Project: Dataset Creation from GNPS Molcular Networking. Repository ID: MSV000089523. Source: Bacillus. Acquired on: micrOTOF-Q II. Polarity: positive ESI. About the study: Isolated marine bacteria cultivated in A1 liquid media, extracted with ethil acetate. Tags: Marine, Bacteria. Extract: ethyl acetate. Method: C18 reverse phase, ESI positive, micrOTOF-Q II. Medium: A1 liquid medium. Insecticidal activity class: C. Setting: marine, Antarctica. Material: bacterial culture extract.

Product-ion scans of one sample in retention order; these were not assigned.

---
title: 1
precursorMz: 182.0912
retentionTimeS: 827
masses: [163.923, 140.072, 137.097, 136.077, 134.064, 121.047, 120.047, 117.059, 112.070, 111.085, 110.061, 109.090, 108.983, 108.078, 107.049, 106.076, 102.043, 97.964, 97.000, 96.040, 94.992, 94.056, 93.063, 91.054]
heights: [1364, 7676, 1262, 7222, 404, 3030, 2172, 3940, 1616, 1970, 10000, 505, 909, 5708, 1919, 2576, 2122, 1566, 859, 7173, 2273, 859, 4092, 1718]

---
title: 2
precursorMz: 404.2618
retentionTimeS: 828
masses: [404.261, 402.353, 402.215, 388.307, 387.174, 385.147, 384.310, 370.209, 366.291, 366.125, 365.153, 361.983, 361.243, 360.247, 352.247, 348.207, 347.144, 340.189, 337.206, 336.208, 335.243, 304.181, 302.141, 292.159, 287.008, 281.102, 277.213, 136.057, 126.033, 125.053, 121.066, 116.060, 113.057, 105.070, 104.062, 98.054]
heights: [10000, 1854, 801, 438, 564, 363, 994, 363, 371, 415, 386, 363, 549, 2255, 408, 475, 401, 482, 408, 2025, 401, 571, 727, 653, 386, 401, 527, 438, 482, 378, 512, 467, 460, 668, 386, 549]

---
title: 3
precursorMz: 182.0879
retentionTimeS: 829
masses: [182.088, 180.090, 164.083, 148.072, 140.066, 136.079, 135.037, 134.068, 131.970, 123.124, 122.055, 121.056, 120.052, 116.040, 112.072, 110.057, 109.988, 109.079, 108.086, 107.083, 106.064, 103.065, 98.072, 97.029, 96.044, 95.078, 95.007, 94.065, 93.065, 91.049]
heights: [1299, 947, 2246, 983, 4946, 2316, 1053, 1299, 1578, 1228, 1719, 1509, 772, 1438, 1509, 5088, 562, 1438, 2106, 807, 2632, 1614, 597, 1333, 10000, 1404, 1649, 6035, 1649, 983]

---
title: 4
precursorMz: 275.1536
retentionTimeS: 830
masses: [148.094, 147.118, 146.085, 118.082, 115.051, 109.062, 102.091, 100.072, 95.086, 91.048]
heights: [787, 414, 414, 1954, 660, 795, 10000, 905, 922, 710]

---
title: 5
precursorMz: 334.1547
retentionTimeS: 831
masses: [332.275, 332.173, 332.069, 319.259, 318.282, 316.152, 314.190, 306.160, 302.159, 301.159, 297.236, 293.168, 290.175, 290.100, 289.113, 287.146, 285.123, 281.200, 278.148, 274.099, 264.110, 147.025, 144.078, 143.071, 141.097, 132.070, 130.063, 127.048, 112.069, 109.103, 107.099, 106.062, 105.078, 101.001, 95.078, 91.046]
heights: [5308, 5308, 4937, 5430, 3951, 4815, 5923, 6420, 3703, 3951, 5185, 3951, 3951, 5308, 4322, 6664, 4566, 7776, 4937, 4322, 5059, 3825, 8762, 5059, 8643, 4689, 4937, 5678, 5059, 5430, 5185, 5059, 6542, 9748, 10000, 4937]

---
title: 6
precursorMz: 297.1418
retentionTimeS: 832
masses: [295.201, 295.094, 283.024, 282.057, 281.114, 279.185, 277.695, 276.113, 257.965, 249.102, 139.054, 128.051, 117.077, 115.964, 115.061, 110.114, 109.064, 105.060, 98.055, 95.068, 94.058]
heights: [4480, 625, 1875, 5103, 10000, 7603, 1771, 2396, 2084, 3750, 4583, 4375, 4583, 1771, 4688, 3333, 5938, 4167, 3645, 3438, 4270]

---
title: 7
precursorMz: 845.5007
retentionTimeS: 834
masses: [591.274, 573.303, 572.316, 571.295, 392.287, 391.287, 375.277, 374.277, 373.272, 357.270, 356.268, 356.139, 355.263, 299.149, 298.145, 297.144]
heights: [464, 473, 796, 555, 1262, 908, 599, 4351, 3936, 853, 4470, 456, 4343, 750, 4067, 10000]

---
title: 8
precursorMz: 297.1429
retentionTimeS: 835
masses: [297.140, 295.189, 282.023, 280.099, 279.234, 278.278, 278.168, 277.118, 271.200, 264.100, 168.056, 164.068, 144.077, 130.077, 115.054, 113.039, 111.077, 108.014, 107.062, 105.968, 105.032]
heights: [10000, 8726, 958, 3511, 3511, 638, 4043, 3723, 4043, 3936, 8726, 4468, 2128, 3086, 2659, 4363, 3936, 4148, 4575, 2128, 5317]

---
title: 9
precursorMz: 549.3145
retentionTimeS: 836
masses: [276.164, 275.162, 148.098, 146.082, 130.086, 103.093, 102.090, 100.073]
heights: [1735, 9453, 1414, 542, 2791, 518, 10000, 560]

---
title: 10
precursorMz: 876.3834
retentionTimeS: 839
masses: [778.274, 777.223, 606.242, 605.425, 605.228, 604.247, 603.229, 589.231, 586.221, 585.243, 542.391, 541.232, 529.227, 506.255, 480.195, 475.157, 474.321, 457.140, 451.179, 445.117, 437.297, 431.114, 412.156, 380.234, 376.172, 366.160, 350.116, 327.126, 326.118, 296.098, 283.051, 278.076, 265.059, 262.154, 140.066, 136.076]
heights: [909, 1020, 1508, 1353, 10000, 1708, 4900, 953, 1708, 1219, 909, 2661, 1241, 865, 1108, 931, 1752, 953, 998, 1309, 1153, 887, 1219, 1198, 842, 865, 1597, 887, 931, 1219, 953, 909, 1508, 887, 975, 909]

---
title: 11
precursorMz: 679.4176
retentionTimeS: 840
masses: [662.326, 661.192, 625.289, 607.362, 589.271, 468.226, 447.248, 431.175, 421.225, 420.232, 407.187, 406.240, 405.249, 399.157, 388.247, 387.250, 383.220, 382.250, 381.243, 369.241, 364.231, 363.233, 359.237, 352.219, 351.228, 323.233, 312.129, 297.100, 277.167, 276.168, 275.158, 109.098, 109.028, 102.087, 101.025, 97.025]
heights: [615, 542, 665, 571, 998, 615, 542, 535, 557, 1301, 607, 701, 2365, 803, 846, 1642, 759, 2206, 5718, 593, 839, 1729, 564, 969, 817, 637, 803, 528, 889, 1331, 10000, 564, 955, 3325, 983, 571]

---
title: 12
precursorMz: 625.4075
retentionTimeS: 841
masses: [315.231, 276.161, 275.161, 102.089]
heights: [761, 1127, 10000, 1722]

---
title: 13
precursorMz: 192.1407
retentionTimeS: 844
masses: [144.088, 122.996, 107.077, 106.078, 105.067, 103.061, 91.052]
heights: [756, 1058, 907, 932, 10000, 1158, 1990]

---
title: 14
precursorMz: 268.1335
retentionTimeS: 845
masses: [132.051, 131.047, 122.068, 121.068, 108.041, 104.054, 103.052, 91.050]
heights: [825, 4092, 502, 2201, 1129, 1436, 10000, 427]

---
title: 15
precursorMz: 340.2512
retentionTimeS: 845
masses: [338.101, 337.221, 324.269, 324.144, 323.159, 322.152, 322.075, 321.127, 313.221, 310.129, 303.178, 295.064, 294.236, 294.050, 293.059, 291.037, 289.017, 286.064, 279.096, 276.131, 273.156, 271.143, 269.118, 208.099, 169.106, 143.068, 136.090, 135.041, 132.090, 130.064, 125.049, 109.104, 107.064, 103.055, 96.044, 95.081]
heights: [10000, 3056, 3056, 3056, 9536, 3426, 3982, 3797, 4536, 3797, 4815, 4074, 7410, 4167, 3982, 3241, 3890, 3797, 3982, 4721, 3982, 3149, 3056, 3982, 3613, 3426, 3982, 3149, 3797, 4446, 4259, 4167, 3890, 3056, 3705, 5928]

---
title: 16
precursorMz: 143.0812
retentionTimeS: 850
masses: [126.038, 118.062, 116.054, 113.025, 112.144, 112.032, 99.021, 97.922, 83.018]
heights: [5166, 574, 738, 10000, 1394, 3279, 3196, 1476, 1229]

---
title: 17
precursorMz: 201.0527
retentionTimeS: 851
masses: [201.053, 167.060, 160.025, 156.059, 155.061, 147.048, 141.095, 140.043, 135.037, 132.048, 131.062, 130.063, 129.054, 128.064, 126.048, 122.015, 117.059, 116.052, 115.062, 114.044, 113.039, 112.069, 105.055, 104.053, 103.051, 102.043, 101.040, 98.056, 91.050]
heights: [582, 737, 880, 425, 1348, 610, 1461, 582, 454, 1489, 1433, 10000, 2029, 638, 411, 567, 539, 3604, 5703, 1290, 1489, 553, 993, 2510, 5562, 1489, 780, 1376, 468]

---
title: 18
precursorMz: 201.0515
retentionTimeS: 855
masses: [156.130, 144.084, 143.093, 142.054, 141.049, 140.062, 133.047, 132.044, 130.064, 129.996, 128.055, 118.043, 117.048, 116.048, 115.901, 115.152, 115.054, 114.044, 113.043, 103.052, 102.045, 98.089, 91.050, 89.024, 88.937]
heights: [1342, 975, 1433, 1555, 1036, 1342, 1067, 1067, 10000, 427, 3416, 975, 2988, 1097, 610, 640, 6553, 1586, 1219, 8628, 1555, 1067, 1555, 518, 488]

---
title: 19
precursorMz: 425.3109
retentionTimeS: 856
masses: [423.350, 423.224, 410.316, 410.153, 408.279, 407.296, 406.217, 393.016, 380.182, 371.244, 370.279, 361.175, 353.276, 337.117, 336.234, 335.237, 323.169, 314.167, 305.206, 302.233, 290.127, 284.124, 283.170, 279.099, 276.118, 271.204, 267.145, 266.188, 144.082, 143.066, 119.078, 117.081, 115.062, 111.040, 100.113, 98.057]
heights: [4646, 7406, 5357, 4568, 5827, 7563, 4489, 3703, 4173, 6222, 7638, 5514, 8033, 6460, 3465, 3938, 3543, 4489, 3465, 5514, 5987, 5909, 3622, 3465, 3543, 4095, 3781, 3703, 10000, 3781, 5514, 4095, 3860, 4016, 3543, 3387]

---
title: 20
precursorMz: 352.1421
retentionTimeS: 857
masses: [350.123, 336.198, 334.135, 332.254, 329.013, 320.164, 319.076, 318.085, 316.250, 308.094, 305.143, 298.071, 297.088, 296.082, 293.167, 286.121, 285.075, 284.080, 277.225, 276.097, 274.146, 272.126, 271.154, 264.018, 182.049, 164.061, 130.064, 127.046, 119.086, 117.032, 115.053, 109.076, 107.067, 106.009, 105.073, 91.047]
heights: [1283, 3567, 1044, 848, 761, 1109, 892, 1109, 1087, 1022, 935, 826, 1087, 10000, 761, 1196, 1675, 4197, 935, 804, 848, 826, 892, 761, 718, 979, 826, 892, 892, 718, 1109, 1044, 1217, 935, 1652, 1196]

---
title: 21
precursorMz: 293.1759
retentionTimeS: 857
masses: [291.120, 277.193, 277.086, 276.235, 275.193, 270.042, 265.124, 253.119, 250.068, 249.073, 224.889, 157.074, 150.093, 143.066, 135.083, 133.058, 130.084, 127.040, 120.042, 117.064, 111.044, 110.096, 109.070, 108.071, 107.067, 106.071, 105.065, 102.074, 101.056, 94.067, 91.051]
heights: [3905, 3047, 7047, 2858, 3334, 2666, 1143, 3618, 4382, 2953, 4666, 4190, 3429, 3429, 1143, 3334, 3524, 4571, 3237, 2571, 4095, 3713, 2476, 3142, 2476, 4287, 3618, 1238, 3905, 4763, 10000]

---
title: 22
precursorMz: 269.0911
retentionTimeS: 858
masses: [267.227, 253.072, 252.090, 251.115, 250.307, 218.818, 206.087, 167.071, 148.094, 140.156, 140.043, 134.057, 130.155, 123.078, 116.080, 113.057, 110.055, 109.115, 109.063, 107.081, 105.065, 97.064, 92.054, 91.042]
heights: [4126, 3687, 2000, 2312, 812, 1750, 3750, 1875, 1438, 1312, 2563, 3000, 6187, 1937, 2438, 2375, 2188, 2500, 625, 6001, 10000, 5752, 3188, 2688]

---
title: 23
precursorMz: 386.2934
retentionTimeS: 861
masses: [386.288, 384.332, 384.175, 370.325, 368.264, 368.150, 366.122, 350.274, 341.166, 327.145, 324.164, 316.283, 313.127, 310.109, 301.137, 300.103, 289.243, 287.107, 283.133, 280.093, 271.118, 269.030, 268.151, 265.100, 147.058, 144.081, 133.064, 127.090, 119.991, 116.065, 107.054, 106.067, 105.070, 104.046, 99.043, 97.078]
heights: [2472, 1307, 1761, 10000, 2898, 1903, 1477, 2329, 1818, 1534, 1335, 1307, 1278, 1364, 1903, 1136, 1761, 1165, 1818, 1278, 2386, 1165, 1449, 1989, 1534, 2046, 1221, 1165, 1392, 1136, 1818, 1165, 2642, 1676, 1165, 1307]

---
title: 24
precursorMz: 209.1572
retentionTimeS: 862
masses: [169.069, 168.078, 164.112, 145.076, 140.048, 135.084, 127.095, 125.095, 124.051, 123.087, 121.995, 120.087, 119.060, 117.073, 116.055, 115.055, 114.083, 113.031, 110.008, 109.063, 107.085, 104.048, 98.056, 97.028, 95.081, 94.058, 93.064, 91.048]
heights: [1616, 1138, 1048, 1048, 1556, 1288, 1317, 1497, 1407, 958, 449, 2006, 1407, 928, 1227, 10000, 1556, 1018, 1198, 569, 2605, 1227, 3203, 1647, 1437, 1108, 1048, 5986]

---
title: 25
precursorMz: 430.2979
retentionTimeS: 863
masses: [430.300, 428.217, 413.305, 412.318, 411.290, 393.279, 385.076, 343.133, 341.209, 338.244, 331.139, 313.201, 302.116, 297.240, 296.226, 290.134, 158.081, 147.073, 145.104, 144.073, 143.075, 131.082, 130.067, 128.063, 126.091, 125.093, 107.091, 105.071, 91.049]
heights: [10000, 250, 783, 1344, 5578, 667, 371, 259, 523, 389, 236, 449, 477, 245, 296, 315, 245, 241, 403, 371, 264, 727, 315, 264, 459, 269, 880, 1038, 593]

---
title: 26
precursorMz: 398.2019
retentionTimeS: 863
masses: [398.203, 396.325, 382.308, 380.202, 368.193, 251.123, 98.093]
heights: [1670, 10000, 423, 659, 782, 449, 2126]

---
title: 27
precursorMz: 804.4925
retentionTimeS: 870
masses: [408.314, 399.267, 398.192, 397.185, 372.307]
heights: [496, 1501, 3540, 10000, 468]

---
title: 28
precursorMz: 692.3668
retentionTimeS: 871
masses: [657.334, 449.143, 397.263, 396.259, 395.259, 378.249, 377.249, 135.117, 101.021]
heights: [435, 444, 414, 4133, 10000, 1405, 4165, 544, 756]

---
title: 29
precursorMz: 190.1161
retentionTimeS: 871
masses: [159.089, 155.062, 135.057, 134.059, 132.083, 130.090, 118.057, 117.053, 116.046, 115.078, 107.063, 106.069, 105.068, 104.045, 103.057, 102.040, 95.079, 91.050, 90.036, 89.036]
heights: [842, 1074, 1200, 10000, 1011, 947, 779, 3726, 8086, 1053, 821, 1011, 1389, 947, 1473, 1221, 758, 3452, 463, 1979]

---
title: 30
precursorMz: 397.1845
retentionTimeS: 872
masses: [395.234, 383.323, 382.305, 381.219, 378.256, 368.325, 363.246, 357.202, 354.675, 347.066, 345.254, 335.203, 329.061, 327.266, 319.055, 306.214, 300.132, 281.114, 278.146, 256.156, 253.091, 239.124, 167.121, 146.055, 145.083, 144.083, 143.067, 138.069, 137.076, 131.086, 126.033, 117.056, 105.044, 103.049, 98.096, 96.040]
heights: [7713, 4882, 10000, 6769, 5118, 4645, 3623, 4804, 3938, 3857, 4489, 5196, 3623, 6377, 4330, 4330, 3938, 4408, 3385, 5037, 3623, 3623, 3623, 3779, 4093, 8579, 3938, 3701, 3623, 3385, 7246, 4567, 5748, 9682, 7476, 4330]

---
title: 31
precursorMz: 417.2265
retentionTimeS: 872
masses: [415.201, 399.225, 398.185, 384.282, 380.298, 375.167, 372.308, 366.268, 353.150, 337.027, 334.272, 330.072, 328.184, 325.129, 321.210, 320.247, 310.996, 303.044, 302.096, 287.166, 283.109, 273.154, 267.113, 266.129, 257.100, 157.084, 156.080, 154.064, 144.080, 132.094, 130.064, 128.053, 118.059, 116.049, 107.052, 105.063]
heights: [1470, 799, 942, 847, 1118, 1198, 831, 1214, 862, 815, 847, 911, 1054, 782, 847, 847, 799, 1262, 4937, 815, 1054, 1294, 975, 1054, 1102, 911, 10000, 1406, 2444, 942, 3035, 1517, 1357, 815, 1821, 782]

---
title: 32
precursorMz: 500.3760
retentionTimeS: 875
masses: [498.247, 485.217, 466.369, 465.341, 459.304, 438.237, 426.173, 421.326, 409.160, 382.161, 373.170, 368.144, 361.187, 358.211, 357.150, 356.229, 350.110, 344.768, 337.182, 328.229, 327.202, 300.169, 298.276, 297.993, 289.124, 271.226, 265.118, 260.130, 183.095, 132.073, 117.069, 112.049, 111.044, 109.097, 108.045, 97.099]
heights: [1859, 923, 1243, 10000, 705, 795, 1077, 705, 961, 692, 679, 948, 641, 615, 936, 718, 859, 667, 590, 731, 2693, 820, 654, 667, 769, 1512, 743, 795, 590, 615, 654, 590, 859, 820, 936, 769]

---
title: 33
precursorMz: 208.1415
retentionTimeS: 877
masses: [169.124, 166.124, 158.123, 150.941, 148.189, 147.987, 135.090, 125.090, 123.106, 122.084, 121.066, 117.062, 116.043, 115.051, 109.082, 108.079, 107.067, 107.006, 106.065, 103.050, 99.011, 97.076, 96.077, 95.056, 94.062, 91.049, 89.041]
heights: [1178, 1238, 997, 483, 725, 1118, 1238, 1208, 1934, 1631, 544, 2688, 786, 7129, 514, 5923, 1389, 514, 1118, 1329, 1088, 1268, 3262, 2477, 10000, 967, 1118]

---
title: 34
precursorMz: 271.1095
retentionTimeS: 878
masses: [269.117, 264.108, 254.143, 156.075, 126.978, 126.038, 125.006, 120.005, 117.060, 115.934, 115.061, 113.031, 112.072, 105.064, 103.059, 98.003, 95.077, 93.064]
heights: [1145, 539, 1313, 1616, 909, 10000, 1179, 438, 1650, 673, 1346, 977, 1077, 875, 1616, 1582, 1279, 1381]

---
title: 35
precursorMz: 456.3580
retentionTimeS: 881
masses: [454.306, 453.161, 441.168, 440.209, 439.344, 438.226, 437.209, 423.326, 422.317, 422.162, 421.320, 420.190, 404.106, 403.316, 393.174, 387.158, 385.314, 369.039, 349.278, 328.172, 313.142, 312.153, 311.113, 300.082, 286.142, 283.174, 273.183, 248.106, 243.150, 219.146, 144.070, 115.050, 109.099, 107.044, 105.071, 91.050]
heights: [5352, 450, 600, 723, 503, 652, 1737, 767, 3879, 503, 10000, 564, 494, 706, 467, 467, 1129, 459, 591, 811, 644, 450, 662, 441, 450, 2188, 617, 520, 459, 476, 1049, 441, 450, 485, 847, 450]

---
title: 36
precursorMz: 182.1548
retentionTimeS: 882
masses: [141.056, 127.027, 123.070, 121.072, 112.086, 107.050, 101.005, 95.048, 93.061]
heights: [3430, 3235, 686, 3726, 10000, 5293, 3530, 4412, 4019]

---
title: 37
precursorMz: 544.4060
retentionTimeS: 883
masses: [544.407, 542.279, 541.280, 529.314, 527.360, 525.211, 511.412, 510.371, 509.373, 508.956, 467.209, 465.340, 433.226, 433.122, 414.164, 380.086, 371.226, 369.244, 351.145, 327.191, 323.071, 312.037, 307.220, 306.095, 299.252, 299.138, 289.236, 287.175, 285.136, 279.165, 144.090, 123.115, 117.052, 109.101, 105.065, 103.016]
heights: [2378, 1752, 626, 594, 817, 764, 531, 3069, 10000, 552, 849, 775, 573, 605, 658, 541, 2834, 552, 573, 1199, 626, 541, 690, 531, 573, 796, 616, 701, 605, 531, 764, 775, 584, 584, 860, 531]

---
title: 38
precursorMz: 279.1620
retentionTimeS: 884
masses: [277.171, 277.038, 275.032, 261.064, 260.198, 153.021, 147.053, 139.054, 138.093, 132.003, 120.078, 115.074, 110.064, 107.094, 106.957, 105.070]
heights: [4585, 3022, 5731, 3854, 4482, 4166, 3543, 4273, 4897, 1772, 5000, 3854, 5419, 4897, 1146, 10000]

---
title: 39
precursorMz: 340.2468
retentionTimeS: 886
masses: [338.188, 324.325, 324.194, 323.199, 322.055, 313.156, 311.203, 310.213, 308.087, 306.085, 305.155, 299.168, 298.253, 297.255, 296.158, 295.145, 290.107, 283.195, 282.773, 282.267, 282.152, 281.087, 279.187, 266.127, 265.217, 256.130, 156.079, 144.083, 135.087, 132.077, 124.068, 115.086, 111.080, 108.073, 105.071, 103.055]
heights: [2178, 3411, 974, 1833, 2693, 1146, 917, 5674, 1060, 945, 1433, 2006, 1060, 3037, 888, 1289, 1060, 1318, 888, 1346, 10000, 1089, 1376, 945, 2551, 1118, 1232, 1175, 1404, 1060, 1289, 1232, 1318, 1146, 3438, 1146]

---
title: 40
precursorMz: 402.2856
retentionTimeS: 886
masses: [402.285, 400.350, 386.302, 386.167, 368.260, 361.248, 357.211, 346.237, 341.180, 335.227, 334.221, 328.217, 320.260, 317.211, 316.216, 288.089, 276.125, 271.158, 270.245, 144.079, 137.063, 136.062, 130.058, 119.043, 109.110, 107.094, 105.065, 102.082, 97.061, 95.083]
heights: [10000, 774, 407, 356, 327, 401, 327, 630, 338, 1118, 7710, 424, 568, 860, 2368, 883, 396, 310, 424, 585, 568, 1777, 315, 464, 482, 333, 654, 384, 470, 568]
